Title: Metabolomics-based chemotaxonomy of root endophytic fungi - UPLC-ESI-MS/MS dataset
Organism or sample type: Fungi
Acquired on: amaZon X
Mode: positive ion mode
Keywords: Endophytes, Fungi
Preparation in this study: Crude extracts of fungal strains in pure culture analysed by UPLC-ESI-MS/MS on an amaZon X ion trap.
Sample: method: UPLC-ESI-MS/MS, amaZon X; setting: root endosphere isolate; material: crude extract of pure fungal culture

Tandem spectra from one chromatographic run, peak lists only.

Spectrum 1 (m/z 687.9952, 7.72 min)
{"masses": [533.418, 534.412, 551.426, 552.364, 569.448, 615.511, 633.434, 634.367, 643.408, 650.342, 651.467, 652.041, 652.400, 668.455, 668.986, 669.374, 670.303, 686.388],
 "heights": [0.134, 0.111, 0.218, 0.142, 0.144, 0.237, 0.890, 0.252, 0.117, 0.112, 1.000, 0.136, 0.185, 0.304, 0.149, 0.629, 0.240, 0.294]}

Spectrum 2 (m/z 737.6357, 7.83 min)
{"masses": [627.441, 629.500, 638.803, 645.492, 646.105, 646.430, 647.397, 664.478, 681.083, 681.469, 681.833, 699.318, 699.608, 700.244, 701.468, 717.416, 719.495, 720.455],
 "heights": [0.173, 0.160, 0.072, 0.248, 0.118, 0.135, 0.068, 0.069, 0.089, 0.132, 0.076, 0.141, 0.076, 0.082, 0.076, 0.135, 1.000, 0.408]}

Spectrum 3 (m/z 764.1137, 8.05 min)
{"masses": [535.408, 577.366, 601.525, 619.463, 620.487, 663.497, 675.382, 677.522, 727.492, 728.575, 729.571, 743.520, 744.601, 745.546, 746.529, 747.533, 748.564, 761.583],
 "heights": [0.025, 0.024, 0.026, 0.106, 0.035, 0.023, 0.023, 0.022, 0.096, 0.055, 0.050, 0.043, 0.023, 1.000, 0.450, 0.431, 0.066, 0.037]}

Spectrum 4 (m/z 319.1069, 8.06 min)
{"masses": [187.077, 204.989, 217.045, 219.008, 220.039, 231.019, 255.164, 257.137, 263.082, 265.096, 267.060, 283.093, 284.089, 299.267, 300.233, 301.089, 302.148, 306.241],
 "heights": [0.039, 0.083, 0.083, 0.279, 0.041, 0.401, 0.045, 0.132, 0.043, 0.179, 0.121, 0.907, 0.115, 0.056, 0.082, 1.000, 0.115, 0.047]}

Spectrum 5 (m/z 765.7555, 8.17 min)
{"masses": [677.513, 678.522, 729.552, 730.580, 745.598, 747.557, 748.498, 749.524],
 "heights": [0.049, 0.022, 0.104, 0.056, 0.022, 1.000, 0.458, 0.127]}

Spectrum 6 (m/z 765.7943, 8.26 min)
{"masses": [677.472, 678.489, 729.537, 730.605, 745.531, 746.541, 747.524, 748.516, 749.499, 763.605],
 "heights": [0.061, 0.034, 0.122, 0.056, 0.166, 0.104, 1.000, 0.448, 0.100, 0.044]}

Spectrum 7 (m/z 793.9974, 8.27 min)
{"masses": [397.205, 527.326, 595.342, 625.408, 626.402, 747.448, 755.423, 756.522, 757.459, 758.433, 761.533, 763.479, 773.536, 774.518, 775.551, 776.512, 777.507, 791.507],
 "heights": [0.053, 0.063, 0.047, 0.142, 0.042, 0.078, 0.041, 0.088, 0.169, 0.234, 0.042, 0.071, 0.350, 0.319, 1.000, 0.505, 0.314, 0.351]}

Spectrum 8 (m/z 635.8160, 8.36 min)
{"masses": [201.184, 255.265, 263.256, 267.194, 331.253, 451.303, 467.310, 493.421, 549.377, 551.480, 553.506, 597.462, 599.450, 600.485, 615.444, 616.484, 617.452, 618.479],
 "heights": [0.050, 0.046, 0.036, 0.035, 0.077, 0.041, 0.061, 0.036, 0.117, 0.040, 0.036, 0.073, 0.378, 0.143, 0.220, 0.151, 1.000, 0.316]}

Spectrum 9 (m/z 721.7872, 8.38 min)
{"masses": [649.462, 665.331, 666.444, 675.458, 682.949, 683.428, 685.441, 686.477, 689.530, 691.499, 692.498, 693.532, 701.478, 702.469, 703.510, 704.491, 705.480, 719.437],
 "heights": [0.059, 0.043, 0.051, 0.091, 0.047, 0.109, 0.092, 0.102, 0.072, 0.637, 0.230, 0.053, 0.150, 0.071, 1.000, 0.353, 0.119, 0.056]}

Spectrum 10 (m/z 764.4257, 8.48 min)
{"masses": [727.515, 728.488, 729.519, 730.585, 743.592, 744.464, 745.561, 746.499, 747.509, 748.526, 761.508],
 "heights": [0.096, 0.061, 0.044, 0.021, 0.033, 0.028, 1.000, 0.448, 0.560, 0.129, 0.029]}

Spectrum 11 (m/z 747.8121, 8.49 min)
{"masses": [379.205, 553.358, 621.445, 694.565, 709.359, 711.574, 712.481, 727.534, 728.505, 729.524, 730.499, 731.524, 731.702, 734.678, 745.549],
 "heights": [0.034, 0.023, 0.021, 0.022, 0.021, 0.102, 0.042, 0.177, 0.097, 1.000, 0.382, 0.063, 0.030, 0.023, 0.106]}

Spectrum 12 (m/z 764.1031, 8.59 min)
{"masses": [727.537, 728.506, 745.523, 746.517, 747.512],
 "heights": [0.077, 0.024, 1.000, 0.474, 0.167]}

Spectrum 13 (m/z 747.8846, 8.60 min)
{"masses": [269.065, 341.024, 355.214, 441.375, 588.178, 606.444, 693.423, 694.543, 711.374, 711.557, 712.442, 713.442, 727.551, 728.512, 729.512, 730.571, 731.573, 737.368],
 "heights": [0.037, 0.026, 0.026, 0.026, 0.025, 0.034, 0.045, 0.031, 0.075, 0.063, 0.034, 0.046, 0.043, 0.394, 1.000, 0.345, 0.300, 0.036]}

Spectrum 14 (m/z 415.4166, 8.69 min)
{"masses": [119.107, 120.115, 127.022, 133.067, 151.152, 247.056, 259.035, 277.039, 279.210, 295.107, 371.088, 373.211, 396.310, 397.185, 398.107, 406.178, 406.713, 407.194],
 "heights": [1.000, 0.065, 0.045, 0.215, 0.075, 0.127, 0.058, 0.081, 0.037, 0.197, 0.039, 0.035, 0.055, 0.271, 0.038, 0.057, 0.057, 0.031]}

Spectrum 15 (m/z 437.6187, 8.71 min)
{"masses": [270.928, 283.113, 300.086, 303.044, 304.028, 335.123, 339.112, 345.097, 348.235, 377.254, 398.140, 400.191, 401.168, 409.046, 418.102, 419.276, 427.137, 429.246],
 "heights": [0.106, 0.119, 0.088, 1.000, 0.145, 0.165, 0.132, 0.077, 0.105, 0.133, 0.095, 0.084, 0.111, 0.096, 0.084, 0.097, 0.080, 0.103]}

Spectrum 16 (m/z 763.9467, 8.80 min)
{"masses": [269.187, 355.236, 441.287, 483.373, 485.335, 527.364, 581.922, 726.262, 727.505, 728.541, 729.544, 743.534, 744.267, 744.551, 745.530, 746.552, 747.526, 761.522],
 "heights": [0.041, 0.058, 0.078, 0.039, 0.067, 0.103, 0.029, 0.029, 0.126, 0.079, 0.060, 0.132, 0.110, 0.051, 1.000, 0.488, 0.427, 0.086]}

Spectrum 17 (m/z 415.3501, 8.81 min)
{"masses": [119.088, 127.095, 133.058, 215.096, 247.069, 277.005, 295.054, 296.094, 311.210, 315.289, 325.126, 326.187, 366.140, 379.302, 395.227, 397.231, 398.377, 407.135],
 "heights": [0.844, 0.125, 0.146, 0.121, 0.124, 0.138, 0.201, 0.153, 0.162, 0.098, 0.124, 0.147, 0.601, 0.134, 0.124, 1.000, 0.169, 0.542]}

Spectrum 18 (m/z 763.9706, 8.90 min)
{"masses": [727.538, 728.532, 745.538, 746.493, 747.513],
 "heights": [0.117, 0.056, 1.000, 0.428, 0.081]}

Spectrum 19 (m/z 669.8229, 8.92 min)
{"masses": [243.176, 271.292, 385.300, 533.399, 534.514, 551.062, 551.389, 552.396, 597.389, 598.480, 615.446, 616.487, 633.440, 634.429, 650.667, 651.514, 652.033, 652.392],
 "heights": [0.050, 0.057, 0.043, 0.222, 0.142, 0.116, 0.278, 0.206, 0.116, 0.057, 0.396, 0.128, 1.000, 0.249, 0.049, 0.575, 0.055, 0.221]}

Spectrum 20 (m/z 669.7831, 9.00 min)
{"masses": [203.181, 231.164, 255.120, 289.178, 533.478, 534.464, 551.396, 552.365, 567.254, 597.432, 615.149, 615.448, 616.428, 633.445, 634.422, 651.454, 652.134, 652.455],
 "heights": [0.059, 0.055, 0.050, 0.061, 0.347, 0.054, 0.350, 0.110, 0.071, 0.189, 0.050, 0.387, 0.188, 1.000, 0.432, 0.819, 0.086, 0.298]}

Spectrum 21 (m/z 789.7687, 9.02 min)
{"masses": [359.152, 403.201, 453.280, 454.300, 545.263, 551.317, 552.284, 563.355, 564.346, 607.346, 608.403, 625.354, 626.364, 627.356, 628.350, 669.357, 747.562, 773.579],
 "heights": [0.062, 0.048, 1.000, 0.264, 0.052, 0.724, 0.221, 0.604, 0.184, 0.124, 0.062, 0.204, 0.051, 0.336, 0.088, 0.142, 0.076, 0.212]}

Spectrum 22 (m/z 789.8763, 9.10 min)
{"masses": [359.196, 403.189, 453.288, 454.256, 455.270, 551.346, 552.303, 553.319, 563.372, 625.314, 627.338, 628.344, 669.355, 670.378, 707.287, 777.360, 777.861, 778.285],
 "heights": [0.043, 0.062, 1.000, 0.265, 0.051, 0.822, 0.222, 0.044, 0.168, 0.046, 0.384, 0.121, 0.099, 0.052, 0.057, 0.059, 0.090, 0.038]}

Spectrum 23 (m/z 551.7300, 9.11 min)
{"masses": [173.181, 201.143, 229.196, 257.199, 275.145, 313.269, 341.327, 369.332, 370.290, 371.322, 381.218, 387.300, 388.264, 389.298, 411.324, 515.336, 533.310, 534.303],
 "heights": [0.089, 0.159, 0.112, 0.159, 0.132, 0.288, 0.210, 0.518, 0.181, 0.092, 0.117, 1.000, 0.237, 0.082, 0.096, 0.092, 0.411, 0.123]}

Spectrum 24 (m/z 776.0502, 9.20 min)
{"masses": [355.242, 398.200, 441.295, 469.340, 739.570, 740.574, 745.561, 746.575, 757.578, 758.541, 759.514],
 "heights": [0.022, 0.026, 0.025, 0.046, 0.103, 0.030, 0.072, 0.022, 1.000, 0.344, 0.112]}

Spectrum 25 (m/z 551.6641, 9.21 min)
{"masses": [219.056, 229.106, 257.240, 275.246, 297.112, 313.296, 331.296, 341.239, 369.315, 370.305, 371.262, 387.254, 388.257, 396.258, 405.212, 411.222, 533.260, 534.393],
 "heights": [0.100, 0.132, 0.152, 0.150, 0.117, 0.443, 0.165, 0.136, 0.461, 0.157, 0.260, 1.000, 0.215, 0.202, 0.107, 0.103, 0.393, 0.133]}

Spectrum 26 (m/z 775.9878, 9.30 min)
{"masses": [355.188, 395.311, 408.254, 567.236, 568.302, 664.330, 677.180, 692.312, 739.569, 740.492, 740.704, 745.498, 755.576, 756.492, 757.544, 758.574, 759.520, 773.583],
 "heights": [0.038, 0.055, 0.034, 0.101, 0.035, 0.036, 0.066, 0.054, 0.060, 0.033, 0.038, 0.061, 0.122, 0.085, 1.000, 0.407, 0.130, 0.094]}

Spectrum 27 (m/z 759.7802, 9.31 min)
{"masses": [329.162, 389.284, 427.192, 453.272, 454.296, 455.284, 545.381, 551.308, 552.318, 553.244, 563.327, 564.359, 579.359, 581.357, 597.323, 598.319, 625.381, 639.412],
 "heights": [0.030, 0.026, 0.025, 1.000, 0.252, 0.088, 0.028, 0.735, 0.241, 0.037, 0.138, 0.076, 0.059, 0.026, 0.406, 0.090, 0.051, 0.083]}

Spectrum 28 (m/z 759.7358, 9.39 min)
{"masses": [453.260, 454.262, 455.322, 551.323, 552.361, 553.308, 563.338, 564.351, 579.308, 597.336, 598.325, 639.382, 721.388, 722.286, 739.340, 740.368, 741.442, 743.565],
 "heights": [1.000, 0.320, 0.072, 0.899, 0.305, 0.074, 0.177, 0.071, 0.079, 0.313, 0.124, 0.154, 0.115, 0.066, 0.084, 0.090, 0.068, 0.150]}

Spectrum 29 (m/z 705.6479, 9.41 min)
{"masses": [355.185, 397.092, 441.347, 451.250, 452.313, 469.261, 533.490, 552.303, 615.400, 651.337, 652.133, 669.550, 675.541, 676.481, 685.455, 687.501, 688.562, 689.612],
 "heights": [0.043, 0.069, 0.064, 0.067, 0.058, 0.059, 0.052, 0.045, 0.079, 0.115, 0.041, 0.178, 0.144, 0.054, 0.066, 1.000, 0.490, 0.087]}

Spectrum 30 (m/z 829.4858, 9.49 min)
{"masses": [399.199, 423.235, 451.233, 453.275, 454.261, 549.273, 551.342, 552.348, 647.358, 648.339, 665.391, 666.374, 667.397, 668.378, 681.398, 709.473, 811.414, 812.426],
 "heights": [0.123, 0.054, 0.113, 1.000, 0.194, 0.124, 0.622, 0.174, 0.104, 0.052, 0.292, 0.163, 0.298, 0.123, 0.042, 0.073, 0.113, 0.043]}

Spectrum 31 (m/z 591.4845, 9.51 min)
{"masses": [173.157, 201.174, 269.156, 297.217, 299.266, 313.288, 314.252, 315.211, 381.381, 382.298, 409.354, 410.357, 411.336, 427.339, 428.361, 479.194, 573.343, 574.324],
 "heights": [0.107, 0.110, 0.188, 0.172, 0.096, 0.423, 0.238, 0.266, 0.450, 0.119, 1.000, 0.212, 0.159, 0.513, 0.103, 0.115, 0.552, 0.105]}

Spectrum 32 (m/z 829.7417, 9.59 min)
{"masses": [399.152, 423.765, 453.263, 454.239, 495.289, 533.291, 535.360, 551.325, 552.313, 593.383, 647.307, 649.385, 665.347, 666.330, 667.423, 668.352, 710.395, 812.395],
 "heights": [0.076, 0.076, 1.000, 0.260, 0.065, 0.063, 0.065, 0.810, 0.190, 0.070, 0.137, 0.072, 0.356, 0.077, 0.330, 0.123, 0.067, 0.075]}

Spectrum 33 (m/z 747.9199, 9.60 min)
{"masses": [659.525, 660.495, 711.502, 712.555, 729.546, 730.466, 731.524],
 "heights": [0.050, 0.020, 0.055, 0.034, 1.000, 0.353, 0.110]}

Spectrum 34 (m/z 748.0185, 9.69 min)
{"masses": [659.439, 711.515, 712.468, 729.522, 730.521, 731.513],
 "heights": [0.026, 0.087, 0.029, 1.000, 0.466, 0.132]}

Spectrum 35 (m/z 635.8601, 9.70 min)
{"masses": [189.185, 201.183, 269.157, 271.266, 295.214, 311.268, 383.419, 411.347, 412.325, 421.216, 427.285, 535.351, 549.384, 599.467, 600.423, 617.429, 618.452, 619.440],
 "heights": [0.067, 0.058, 0.069, 0.076, 0.045, 0.093, 0.045, 0.044, 0.046, 0.056, 0.039, 0.053, 0.149, 0.427, 0.179, 1.000, 0.289, 0.050]}

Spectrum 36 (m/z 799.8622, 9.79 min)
{"masses": [369.160, 453.241, 454.222, 465.317, 551.293, 552.245, 593.347, 619.288, 637.333, 638.344, 639.397, 647.347, 648.356, 665.357, 666.325, 679.390, 781.513, 782.508],
 "heights": [0.074, 1.000, 0.265, 0.050, 0.543, 0.157, 0.059, 0.106, 0.358, 0.139, 0.057, 0.120, 0.081, 0.110, 0.079, 0.121, 0.075, 0.058]}

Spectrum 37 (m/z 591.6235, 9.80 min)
{"masses": [201.189, 269.220, 297.238, 313.259, 314.315, 315.297, 353.371, 381.356, 409.338, 410.342, 411.313, 427.345, 428.306, 437.219, 479.286, 555.328, 573.347, 574.369],
 "heights": [0.109, 0.207, 0.164, 0.342, 0.108, 0.212, 0.195, 0.489, 1.000, 0.234, 0.186, 0.459, 0.085, 0.087, 0.084, 0.088, 0.523, 0.090]}

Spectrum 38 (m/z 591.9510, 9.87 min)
{"masses": [269.243, 297.157, 313.278, 314.256, 315.252, 353.331, 381.344, 382.441, 383.315, 409.304, 410.301, 411.367, 427.350, 428.438, 439.255, 573.267, 574.373, 575.362],
 "heights": [0.227, 0.187, 0.500, 0.154, 0.249, 0.187, 0.441, 0.154, 0.253, 1.000, 0.369, 0.173, 0.614, 0.140, 0.121, 0.588, 0.250, 0.187]}

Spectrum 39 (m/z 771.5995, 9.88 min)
{"masses": [315.180, 383.241, 409.263, 427.238, 439.173, 440.258, 573.344, 591.337, 592.328, 609.363, 699.351, 717.335, 735.392, 736.362, 753.046, 753.395, 754.053, 754.370],
 "heights": [0.102, 0.104, 0.110, 0.107, 0.182, 0.111, 0.157, 0.443, 0.152, 0.443, 0.223, 0.194, 1.000, 0.345, 0.182, 0.421, 0.111, 0.325]}

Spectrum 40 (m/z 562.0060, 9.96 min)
{"masses": [187.169, 269.166, 297.153, 299.276, 313.284, 314.312, 315.344, 381.342, 383.354, 407.219, 409.317, 410.314, 411.342, 427.360, 428.282, 429.370, 449.222, 543.322],
 "heights": [0.119, 0.189, 0.210, 0.153, 0.457, 0.352, 0.386, 0.400, 0.240, 0.158, 1.000, 0.244, 0.431, 0.541, 0.150, 0.127, 0.231, 0.189]}

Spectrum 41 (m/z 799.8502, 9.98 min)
{"masses": [369.180, 409.127, 453.272, 454.229, 455.289, 467.354, 535.382, 551.332, 552.309, 553.313, 619.292, 637.398, 638.372, 665.373, 679.385, 680.442, 681.292, 781.442],
 "heights": [0.047, 0.028, 1.000, 0.336, 0.044, 0.023, 0.027, 0.600, 0.160, 0.058, 0.031, 0.358, 0.116, 0.075, 0.079, 0.023, 0.026, 0.038]}

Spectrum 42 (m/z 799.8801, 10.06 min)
{"masses": [321.261, 369.152, 453.241, 454.272, 455.247, 551.315, 552.274, 552.427, 553.340, 619.288, 637.411, 638.366, 647.335, 665.309, 679.401, 779.352, 780.391, 781.457],
 "heights": [0.032, 0.033, 1.000, 0.271, 0.048, 0.742, 0.141, 0.025, 0.053, 0.026, 0.323, 0.106, 0.025, 0.063, 0.097, 0.039, 0.044, 0.062]}

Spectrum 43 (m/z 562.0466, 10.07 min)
{"masses": [201.179, 229.111, 241.183, 269.140, 297.168, 313.255, 314.285, 315.268, 353.245, 381.296, 383.328, 407.256, 409.320, 410.313, 411.374, 427.403, 429.339, 543.326],
 "heights": [0.208, 0.199, 0.223, 0.314, 0.245, 0.506, 0.250, 0.498, 0.244, 0.524, 0.402, 0.177, 1.000, 0.371, 0.594, 0.723, 0.308, 0.308]}

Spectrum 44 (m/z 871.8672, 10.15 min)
{"masses": [437.228, 444.198, 453.256, 454.324, 495.271, 496.273, 551.308, 552.351, 593.321, 594.320, 667.409, 668.426, 689.376, 707.398, 708.413, 709.418, 710.392, 853.427],
 "heights": [0.088, 0.069, 0.322, 0.078, 1.000, 0.199, 0.298, 0.076, 0.807, 0.205, 0.238, 0.071, 0.115, 0.266, 0.078, 0.272, 0.074, 0.128]}

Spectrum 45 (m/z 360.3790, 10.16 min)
{"masses": [119.139, 130.035, 156.154, 163.182, 170.065, 175.153, 177.177, 186.110, 187.090, 189.159, 203.186, 205.166, 290.989, 314.179, 332.217, 333.211, 342.178, 343.172],
 "heights": [0.023, 0.032, 0.029, 0.023, 0.056, 0.259, 0.075, 0.084, 0.025, 0.025, 0.025, 0.037, 0.026, 0.035, 0.350, 0.065, 1.000, 0.242]}

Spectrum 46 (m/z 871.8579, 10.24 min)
{"masses": [399.213, 453.266, 493.282, 495.270, 496.318, 551.346, 591.289, 593.286, 594.310, 649.402, 650.367, 651.303, 665.352, 667.418, 707.375, 709.409, 710.409, 854.400],
 "heights": [0.074, 0.168, 0.095, 0.350, 0.089, 0.180, 0.128, 0.379, 0.059, 1.000, 0.354, 0.069, 0.138, 0.101, 0.151, 0.113, 0.060, 0.056]}

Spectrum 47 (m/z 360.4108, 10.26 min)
{"masses": [121.103, 156.126, 170.077, 175.155, 176.127, 177.139, 186.071, 187.145, 195.044, 203.169, 205.185, 276.105, 288.151, 314.155, 332.172, 333.185, 342.173, 343.201],
 "heights": [0.047, 0.043, 0.094, 0.307, 0.041, 0.108, 0.077, 0.070, 0.033, 0.042, 0.046, 0.060, 0.052, 0.031, 0.335, 0.099, 1.000, 0.221]}

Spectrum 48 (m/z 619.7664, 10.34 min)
{"masses": [203.122, 231.188, 241.181, 243.199, 257.124, 281.213, 289.257, 303.263, 393.241, 395.395, 461.421, 515.445, 533.464, 583.441, 584.483, 601.467, 602.509, 603.331],
 "heights": [0.063, 0.098, 0.047, 0.053, 0.078, 0.077, 0.067, 0.049, 0.049, 0.049, 0.055, 0.100, 0.127, 0.217, 0.076, 1.000, 0.297, 0.049]}

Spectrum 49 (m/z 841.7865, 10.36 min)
{"masses": [242.990, 437.275, 453.308, 495.273, 496.274, 551.299, 593.310, 594.295, 619.360, 637.375, 638.306, 665.395, 679.383, 689.338, 707.360, 708.388, 823.433, 824.371],
 "heights": [0.055, 0.075, 0.070, 1.000, 0.205, 0.048, 0.717, 0.196, 0.068, 0.266, 0.089, 0.097, 0.123, 0.084, 0.185, 0.055, 0.071, 0.038]}

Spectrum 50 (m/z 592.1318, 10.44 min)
{"masses": [201.191, 269.163, 297.219, 313.284, 314.262, 315.291, 341.049, 353.322, 381.323, 383.378, 409.329, 410.382, 411.245, 427.272, 429.391, 573.310, 574.207, 575.321],
 "heights": [0.162, 0.349, 0.148, 0.429, 0.299, 0.307, 0.178, 0.230, 0.375, 0.177, 1.000, 0.320, 0.149, 0.694, 0.139, 0.731, 0.147, 0.210]}

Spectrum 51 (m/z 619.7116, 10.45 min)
{"masses": [203.150, 213.188, 217.157, 227.112, 243.224, 269.141, 369.162, 411.298, 436.392, 439.337, 479.482, 515.349, 533.433, 583.474, 600.101, 600.477, 601.441, 602.506],
 "heights": [0.058, 0.043, 0.050, 0.053, 0.040, 0.043, 0.044, 0.041, 0.048, 0.045, 0.079, 0.044, 0.069, 0.109, 0.048, 0.282, 1.000, 0.403]}

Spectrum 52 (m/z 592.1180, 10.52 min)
{"masses": [241.153, 269.193, 297.169, 313.288, 314.258, 315.283, 341.120, 353.306, 381.357, 383.380, 409.291, 410.318, 411.343, 427.321, 429.349, 573.342, 574.285, 575.280],
 "heights": [0.153, 0.254, 0.161, 0.371, 0.166, 0.277, 0.246, 0.160, 0.419, 0.124, 1.000, 0.404, 0.304, 0.375, 0.136, 0.578, 0.116, 0.332]}

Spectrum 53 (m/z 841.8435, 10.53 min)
{"masses": [243.021, 369.203, 429.228, 437.301, 439.293, 453.255, 495.279, 496.285, 497.284, 593.344, 594.291, 595.283, 619.347, 637.367, 638.373, 679.366, 707.364, 823.449],
 "heights": [0.030, 0.055, 0.030, 0.060, 0.025, 0.027, 1.000, 0.260, 0.040, 0.604, 0.150, 0.061, 0.049, 0.177, 0.073, 0.047, 0.099, 0.026]}

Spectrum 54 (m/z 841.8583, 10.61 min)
{"masses": [242.976, 339.250, 429.718, 437.267, 438.354, 495.268, 496.229, 497.233, 593.309, 594.271, 595.254, 619.387, 637.386, 638.389, 679.375, 689.409, 707.428, 708.390],
 "heights": [0.042, 0.027, 0.077, 0.093, 0.042, 1.000, 0.275, 0.029, 0.676, 0.205, 0.064, 0.042, 0.276, 0.100, 0.106, 0.031, 0.068, 0.027]}

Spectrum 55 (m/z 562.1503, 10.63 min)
{"masses": [241.174, 269.097, 299.154, 313.263, 314.286, 315.285, 353.284, 381.378, 382.318, 383.336, 409.315, 411.351, 427.346, 429.390, 449.232, 450.228, 543.249, 545.429],
 "heights": [0.207, 0.199, 0.220, 0.421, 0.259, 0.546, 0.258, 0.552, 0.203, 0.247, 1.000, 0.525, 0.467, 0.208, 0.316, 0.177, 0.277, 0.233]}

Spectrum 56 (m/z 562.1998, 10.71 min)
{"masses": [173.158, 269.133, 311.138, 313.276, 314.271, 315.251, 353.328, 369.270, 381.335, 382.363, 383.391, 409.332, 410.282, 411.345, 427.345, 543.306, 544.367, 545.306],
 "heights": [0.178, 0.223, 0.243, 0.504, 0.215, 0.351, 0.211, 0.203, 0.669, 0.201, 0.190, 1.000, 0.319, 0.489, 0.685, 0.347, 0.176, 0.245]}

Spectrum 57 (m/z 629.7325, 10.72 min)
{"masses": [187.152, 243.237, 255.251, 257.225, 271.163, 297.169, 391.324, 395.359, 421.461, 465.356, 479.352, 489.376, 543.387, 592.344, 609.456, 610.425, 611.474, 612.545],
 "heights": [0.208, 0.190, 0.168, 0.188, 0.182, 0.187, 0.171, 0.198, 0.192, 0.185, 0.217, 0.231, 0.480, 0.264, 0.342, 0.472, 1.000, 0.393]}

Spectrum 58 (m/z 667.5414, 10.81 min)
{"masses": [245.073, 495.276, 587.366, 588.243, 593.325, 605.385, 606.332, 607.352, 649.313, 650.301],
 "heights": [0.023, 0.073, 0.071, 0.037, 0.065, 1.000, 0.386, 0.109, 0.378, 0.147]}

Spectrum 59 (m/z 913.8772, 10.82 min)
{"masses": [437.264, 441.169, 495.266, 496.231, 497.213, 537.288, 538.217, 593.291, 594.270, 635.324, 689.329, 691.438, 707.344, 708.405, 709.389, 710.364, 751.422, 853.438],
 "heights": [0.051, 0.124, 1.000, 0.220, 0.051, 0.254, 0.073, 0.832, 0.170, 0.166, 0.061, 0.049, 0.197, 0.090, 0.319, 0.090, 0.155, 0.125]}

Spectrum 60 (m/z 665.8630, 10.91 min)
{"masses": [203.045, 453.282, 454.291, 465.302, 467.345, 468.340, 533.293, 535.319, 536.343, 551.308, 552.354, 585.388, 603.390, 604.343, 605.377, 647.360, 648.342, 649.309],
 "heights": [0.208, 0.406, 0.151, 0.061, 0.150, 0.039, 0.086, 0.073, 0.034, 0.187, 0.067, 0.043, 0.127, 0.040, 0.065, 1.000, 0.433, 0.094]}

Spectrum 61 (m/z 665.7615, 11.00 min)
{"masses": [203.029, 453.250, 454.185, 465.343, 467.369, 503.347, 535.344, 551.299, 552.273, 575.446, 585.273, 593.414, 594.484, 603.396, 605.352, 647.343, 648.330, 649.324],
 "heights": [0.175, 0.430, 0.121, 0.075, 0.113, 0.078, 0.089, 0.198, 0.058, 0.075, 0.125, 0.109, 0.085, 0.091, 0.072, 1.000, 0.341, 0.110]}

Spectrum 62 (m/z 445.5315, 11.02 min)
{"masses": [151.152, 163.160, 165.050, 233.220, 234.202, 235.241, 241.160, 259.152, 275.173, 314.226, 315.244, 325.206, 334.171, 334.662, 346.678, 427.344, 428.343, 436.209],
 "heights": [0.057, 0.179, 0.052, 0.582, 0.100, 0.055, 0.059, 0.073, 0.088, 0.051, 0.098, 0.115, 0.138, 0.083, 0.053, 1.000, 0.212, 0.085]}

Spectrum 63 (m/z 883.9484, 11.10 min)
{"masses": [285.047, 437.279, 495.274, 496.250, 537.278, 538.246, 593.316, 594.333, 595.333, 635.334, 636.326, 661.378, 679.383, 680.355, 707.402, 721.394, 823.484, 865.396],
 "heights": [0.054, 0.090, 1.000, 0.266, 0.354, 0.090, 0.748, 0.213, 0.058, 0.226, 0.050, 0.060, 0.266, 0.099, 0.156, 0.119, 0.091, 0.063]}

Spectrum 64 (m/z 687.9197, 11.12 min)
{"masses": [251.154, 293.148, 301.010, 337.219, 353.239, 379.222, 419.319, 423.167, 437.179, 451.358, 453.368, 503.238, 651.529, 657.510, 669.482, 670.434, 671.408, 672.359],
 "heights": [0.111, 0.093, 0.061, 0.061, 0.042, 0.170, 0.041, 0.041, 0.060, 0.080, 0.044, 0.111, 0.057, 0.247, 1.000, 0.335, 0.461, 0.083]}

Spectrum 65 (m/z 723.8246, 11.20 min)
{"masses": [453.318, 649.426, 650.356, 661.458, 662.412, 663.440],
 "heights": [0.035, 0.075, 0.048, 1.000, 0.417, 0.106]}

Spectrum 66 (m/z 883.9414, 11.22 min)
{"masses": [285.096, 479.291, 495.238, 496.271, 537.253, 538.251, 539.255, 593.279, 619.334, 635.274, 636.336, 637.365, 679.434, 707.390, 731.297, 749.396, 763.485, 865.448],
 "heights": [0.071, 0.075, 0.158, 0.047, 1.000, 0.284, 0.088, 0.098, 0.047, 0.578, 0.146, 0.240, 0.204, 0.114, 0.047, 0.062, 0.059, 0.052]}

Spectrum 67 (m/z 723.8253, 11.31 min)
{"masses": [453.244, 587.394, 588.344, 613.551, 614.541, 644.494, 649.370, 650.380, 661.427, 662.429, 663.405, 681.267, 684.930, 685.541, 702.485, 703.165, 703.528, 705.304],
 "heights": [0.040, 0.061, 0.024, 0.061, 0.055, 0.030, 0.071, 0.032, 1.000, 0.418, 0.121, 0.052, 0.032, 0.024, 0.024, 0.052, 0.026, 0.039]}

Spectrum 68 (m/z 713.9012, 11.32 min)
{"masses": [251.285, 337.200, 338.284, 379.173, 423.299, 451.304, 451.474, 614.421, 636.268, 678.488, 679.836, 681.803, 693.402, 695.506, 696.482, 696.777, 697.510, 711.428],
 "heights": [0.041, 0.072, 0.033, 0.075, 0.061, 0.048, 0.027, 0.022, 0.102, 0.032, 0.022, 0.022, 0.031, 1.000, 0.306, 0.027, 0.077, 0.030]}

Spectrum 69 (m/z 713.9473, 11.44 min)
{"masses": [251.055, 279.127, 340.157, 357.185, 450.237, 468.223, 469.184, 485.260, 636.310, 637.367, 641.492, 642.492, 654.268, 694.485, 695.499, 696.460, 697.338, 711.526],
 "heights": [0.186, 0.188, 0.245, 0.222, 0.244, 1.000, 0.156, 0.160, 0.534, 0.137, 0.138, 0.322, 0.264, 0.940, 0.834, 0.317, 0.137, 0.229]}

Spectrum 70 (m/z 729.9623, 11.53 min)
{"masses": [337.219, 427.348, 445.123, 641.471, 642.532, 693.406, 711.521, 712.494, 713.535],
 "heights": [0.020, 0.024, 0.022, 0.045, 0.027, 0.021, 1.000, 0.384, 0.110]}

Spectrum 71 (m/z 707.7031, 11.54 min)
{"masses": [243.000, 245.014, 245.991, 439.246, 467.354, 495.285, 496.223, 507.260, 575.358, 577.270, 593.308, 594.279, 595.286, 645.383, 646.408, 689.381, 690.363, 691.320],
 "heights": [0.074, 0.319, 0.045, 0.027, 0.073, 0.650, 0.172, 0.084, 0.061, 0.105, 0.306, 0.078, 0.034, 0.138, 0.078, 1.000, 0.312, 0.088]}

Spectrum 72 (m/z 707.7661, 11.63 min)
{"masses": [243.000, 245.021, 246.007, 437.213, 495.258, 496.221, 507.278, 545.255, 575.246, 576.252, 577.295, 593.288, 594.259, 645.421, 646.314, 689.353, 690.364, 691.399],
 "heights": [0.073, 0.301, 0.046, 0.035, 0.258, 0.084, 0.083, 0.032, 0.077, 0.036, 0.088, 0.162, 0.061, 0.088, 0.042, 1.000, 0.318, 0.074]}

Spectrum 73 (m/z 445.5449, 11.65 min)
{"masses": [137.148, 149.085, 163.120, 183.193, 191.111, 211.115, 233.211, 234.213, 235.080, 259.158, 273.191, 275.259, 313.229, 314.297, 315.216, 357.238, 427.325, 428.289],
 "heights": [0.044, 0.034, 0.152, 0.040, 0.047, 0.051, 0.605, 0.071, 0.048, 0.033, 0.035, 0.061, 0.056, 0.069, 0.184, 0.059, 1.000, 0.177]}

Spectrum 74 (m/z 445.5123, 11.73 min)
{"masses": [137.043, 163.142, 165.127, 211.112, 233.219, 234.208, 235.136, 261.101, 275.252, 287.133, 311.302, 313.280, 314.276, 315.170, 427.328, 428.306, 429.035, 443.298],
 "heights": [0.058, 0.137, 0.072, 0.044, 0.613, 0.083, 0.054, 0.042, 0.085, 0.044, 0.036, 0.056, 0.035, 0.119, 1.000, 0.192, 0.047, 0.135]}
